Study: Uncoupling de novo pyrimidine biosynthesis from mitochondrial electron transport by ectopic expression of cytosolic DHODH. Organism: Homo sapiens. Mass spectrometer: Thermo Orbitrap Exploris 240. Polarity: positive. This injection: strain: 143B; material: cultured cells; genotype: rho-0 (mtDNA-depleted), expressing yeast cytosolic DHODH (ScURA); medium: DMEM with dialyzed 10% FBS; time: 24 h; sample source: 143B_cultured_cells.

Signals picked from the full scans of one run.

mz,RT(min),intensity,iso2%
514.143,8.15,1.4e5,-
264.055,8.15,6.8e4,-
327.008,8.17,2.0e5,-
423.183,8.17,1.4e5,-
266.124,8.17,1.2e5,-
416.112,8.17,1.2e5,-
184.048,8.17,1.1e5,-
456.200,8.17,1.1e5,-
487.098,8.17,9.3e4,-
306.264,8.17,8.3e4,-
146.981,8.17,7.4e4,-
359.169,8.17,7.2e4,-
382.019,8.19,1.9e5,-
375.091,8.19,1.8e5,-
252.144,8.19,1.1e5,-
314.269,8.19,1.1e5,-
219.097,8.19,9.4e4,-
326.014,8.19,8.3e4,-
365.112,8.19,8.2e4,-
304.032,8.19,7.4e4,-
146.165,8.20,9.6e5,-
330.073,8.20,9.0e5,-
544.275,8.20,8.7e5,-
159.076,8.20,5.4e5,-
250.051,8.20,2.4e5,-
228.037,8.20,1.9e5,-
305.146,8.20,1.3e5,-
358.165,8.20,1.3e5,-
628.359,8.20,9.8e4,-
123.040,8.20,8.3e4,-
285.120,8.20,8.0e4,-
275.020,8.20,7.9e4,-
346.047,8.20,7.6e4,-
309.129,8.20,7.3e4,-
572.296,8.22,2.7e5,-
548.172,8.22,2.5e5,-
198.085,8.22,2.5e5,-
348.071,8.22,1.5e5,-
192.024,8.22,1.5e5,-
576.193,8.22,1.3e5,-
361.183,8.22,7.6e4,-
251.185,8.22,7.5e4,-
327.128,8.22,6.6e4,-
169.058,8.23,1.5e5,-
212.088,8.23,1.3e5,-
568.185,8.23,1.1e5,-
340.028,8.23,7.0e4,-
359.185,8.25,1.1e5,-
248.161,8.25,1.0e5,-
273.108,8.25,8.1e4,-
383.190,8.25,7.6e4,-
582.211,8.26,1.4e5,-
538.078,8.26,1.3e5,-
352.055,8.26,9.1e4,-
540.074,8.26,8.0e4,-
195.138,8.26,6.3e4,-
355.012,8.28,8.6e5,57
359.007,8.28,3.2e5,-
381.080,8.28,1.5e5,-
400.051,8.28,1.3e5,-
293.084,8.28,1.2e5,-
376.993,8.28,1.0e5,-
284.053,8.28,8.0e4,-
378.990,8.28,7.0e4,-
267.196,8.28,6.5e4,-
378.069,8.29,6.2e5,-
490.177,8.29,1.7e5,-
276.167,8.29,1.2e5,-
414.165,8.29,9.6e4,-
315.080,8.31,5.3e5,-
134.045,8.31,4.8e5,-
442.186,8.31,2.1e5,-
456.208,8.31,2.0e5,-
358.122,8.31,1.7e5,-
302.064,8.31,1.6e5,-
333.169,8.31,1.5e5,-
466.244,8.31,1.2e5,-
257.153,8.31,1.1e5,-
527.026,8.31,9.9e4,-
356.087,8.31,9.6e4,-
73.028,8.31,6.5e4,-
216.985,8.32,3.0e5,-
366.109,8.32,2.6e5,-
519.179,8.32,1.3e5,-
367.017,8.32,1.3e5,-
345.035,8.32,1.2e5,-
610.233,8.32,1.1e5,-
315.159,8.32,1.0e5,-
354.123,8.32,8.8e4,-
250.998,8.32,8.2e4,-
246.080,8.32,8.2e4,-
263.087,8.32,7.8e4,-
572.065,8.32,6.5e4,-
195.003,8.34,6.7e5,-
336.140,8.34,2.4e5,-
388.999,8.34,1.4e5,-
489.115,8.34,1.2e5,-
112.087,8.34,9.8e4,-
406.091,8.34,9.3e4,-
320.079,8.34,7.4e4,-
250.094,8.36,5.6e5,-
205.082,8.36,3.2e5,-
774.559,8.36,6.9e4,-
279.093,8.36,6.9e4,-
707.222,8.36,6.6e4,-
99.786,8.36,6.6e4,-
275.135,8.37,1.3e5,-
230.991,8.37,1.2e5,-
777.264,8.37,1.2e5,-
228.196,8.37,1.1e5,-
178.009,8.37,7.0e4,-
133.086,8.37,6.3e4,-
298.097,8.39,4.0e5,-
223.129,8.39,1.7e5,-
780.103,8.39,8.5e4,-
247.129,8.39,8.2e4,-
187.001,8.39,7.0e4,-
802.085,8.39,6.9e4,-
344.127,8.39,6.8e4,-
67.565,8.40,1.8e5,-
207.142,8.40,1.2e5,-
842.119,8.40,1.0e5,-
417.227,8.40,8.0e4,-
276.119,8.42,1.0e6,-
134.045,8.42,8.3e5,-
212.099,8.42,3.6e5,-
186.078,8.42,2.2e5,-
212.103,8.42,1.4e5,-
476.161,8.42,1.4e5,-
219.134,8.42,9.9e4,-
646.046,8.42,7.1e4,-
198.007,8.42,6.9e4,-
777.186,8.42,6.6e4,-
343.124,8.43,3.9e5,-
360.150,8.43,3.2e5,-
388.181,8.43,2.4e5,-
325.113,8.43,2.2e5,-
162.998,8.43,1.6e5,-
257.077,8.43,1.2e5,-
325.043,8.43,1.2e5,-
446.187,8.43,1.1e5,-
163.060,8.43,1.0e5,-
307.991,8.43,9.7e4,-
741.127,8.43,9.5e4,-
791.155,8.43,9.0e4,-
116.034,8.43,6.5e4,-
256.166,8.43,6.4e4,-
652.053,8.45,3.5e5,-
130.086,8.45,2.1e5,-
329.005,8.45,1.8e5,-
841.869,8.45,1.5e5,-
626.119,8.45,1.4e5,-
220.133,8.45,1.2e5,-
122.081,8.46,9.6e5,-
168.069,8.46,4.1e5,-
194.118,8.46,3.4e5,-
184.080,8.46,3.2e5,-
405.010,8.46,2.8e5,-
422.036,8.46,2.8e5,-
306.181,8.46,2.6e5,-
156.991,8.46,2.1e5,-
226.180,8.46,2.0e5,-
216.066,8.46,1.8e5,-
213.095,8.46,1.7e5,-
225.196,8.46,1.6e5,-
178.123,8.46,1.1e5,-
188.128,8.46,9.9e4,-
236.073,8.46,8.6e4,-
257.007,8.46,8.5e4,-
158.986,8.46,8.1e4,-
193.008,8.46,7.6e4,-
166.086,8.46,7.4e4,-
204.087,8.48,1.0e6,-
105.074,8.48,1.8e5,-
272.258,8.48,9.6e4,-
426.992,8.48,9.4e4,-
282.118,8.48,6.5e4,-
625.116,8.50,7.0e5,-
186.076,8.50,4.3e5,-
293.098,8.50,3.8e5,-
260.053,8.50,3.2e5,-
67.566,8.50,3.0e5,-
187.071,8.50,2.3e5,-
819.125,8.50,2.2e5,-
216.014,8.50,2.1e5,-
841.701,8.50,1.8e5,-
315.059,8.50,1.4e5,-
841.952,8.50,1.3e5,-
138.055,8.50,1.3e5,-
423.079,8.50,1.2e5,-
404.023,8.50,1.2e5,-
180.087,8.50,1.0e5,-
778.087,8.50,9.6e4,-
168.066,8.50,9.4e4,-
800.070,8.50,7.6e4,-
841.107,8.50,7.2e4,-
282.035,8.50,6.7e4,-
395.109,8.50,6.6e4,-
615.155,8.51,4.2e5,-
423.131,8.51,1.4e5,-
